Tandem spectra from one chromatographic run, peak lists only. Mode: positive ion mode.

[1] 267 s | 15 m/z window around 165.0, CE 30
strong (>30%): 55.0550 83.0497 101.0601 111.0443 129.0546
medium (5-30%): 59.0499 95.0495 132.9586
weak (<5%): 84.9602 90.9481 102.0633 163.0387

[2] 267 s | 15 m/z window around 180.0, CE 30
strong (>30%): 57.0707 69.0706 81.0704 95.0859 103.0756 105.0338 132.9587 134.9560 150.9510 152.9665 159.0130 163.9770 168.9613 173.1535

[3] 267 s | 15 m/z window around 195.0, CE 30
strong (>30%): 56.9655 57.0707 74.0970 81.0704 95.0495 95.0859 107.0857 109.1016 121.1012 135.0439 135.1168 167.0701 193.1225 194.1172

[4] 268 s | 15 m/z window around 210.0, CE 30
strong (>30%): 57.0342 90.9481 95.0859 155.1066
medium (5-30%): 55.0550 70.9585 72.9378 81.0704 91.0546 109.1014 131.0000 141.0003 165.0360 174.9900

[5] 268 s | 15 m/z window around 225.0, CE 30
strong (>30%): 57.0706 62.0608 90.9770 91.0547 111.0443 129.0547 204.0932 219.1169 224.1273 225.0426
medium (5-30%): 71.0861 93.0702 101.0601 212.2377

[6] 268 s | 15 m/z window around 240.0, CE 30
strong (>30%): 57.0706 58.0659 71.0862 81.0704 91.0546 105.0701
medium (5-30%): 67.0549 72.9377 90.9481 122.9739 123.1169 133.0647 141.1273 237.1482

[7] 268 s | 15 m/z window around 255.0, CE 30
strong (>30%): 253.1408
medium (5-30%): 57.0343 57.0707 67.0548 69.0706 71.0862 81.0705 91.0547 97.0652 109.1016 141.1273 153.0911 233.1527 254.1442

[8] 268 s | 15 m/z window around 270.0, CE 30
strong (>30%): 57.0707 91.0547 153.0909 249.0781
medium (5-30%): 69.0705 70.0657 71.0862 81.0704 88.0762 106.0865 248.1435 263.0937 267.0882 270.1482

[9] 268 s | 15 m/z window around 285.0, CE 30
strong (>30%): 91.0547 242.2476
medium (5-30%): 57.0707 61.0114 69.0706 71.0862 74.0606 81.0705 88.0762 95.0860 153.0909 218.8683 262.1436 283.2628

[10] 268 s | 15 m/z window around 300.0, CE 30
strong (>30%): 153.0909
medium (5-30%): 57.0342 57.0707 69.0706 81.0705 91.0544 109.1015 125.0961 155.1065 233.1534 251.1638 299.0613
weak (<5%): 107.0858 218.8686

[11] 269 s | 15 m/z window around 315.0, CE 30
strong (>30%): 57.0707 91.0545 103.0545 117.0699 131.0491 137.0596 151.0753 163.0751 176.0831 191.1065 209.1169 237.1118 315.1583
medium (5-30%): 159.0803

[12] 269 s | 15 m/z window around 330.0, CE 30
strong (>30%): 91.0546 93.0370 105.0337 117.0700 325.2916
medium (5-30%): 75.0266 83.0608 98.9846 107.0492 163.0752 176.0804 209.1166 237.1117 326.2939

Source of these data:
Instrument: Thermo Q Exactive Orbitrap
Method: positive ion mode, C18 reversed phase
Material: small molecule standard mixes
Run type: standard
This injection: pulldowngroup: standards; sample source: standards (STD); chromatography: Reversed phase; Thermo Hypersil GOLD aQ C18 (100 x 2.1mm,1.9um)
Dataset: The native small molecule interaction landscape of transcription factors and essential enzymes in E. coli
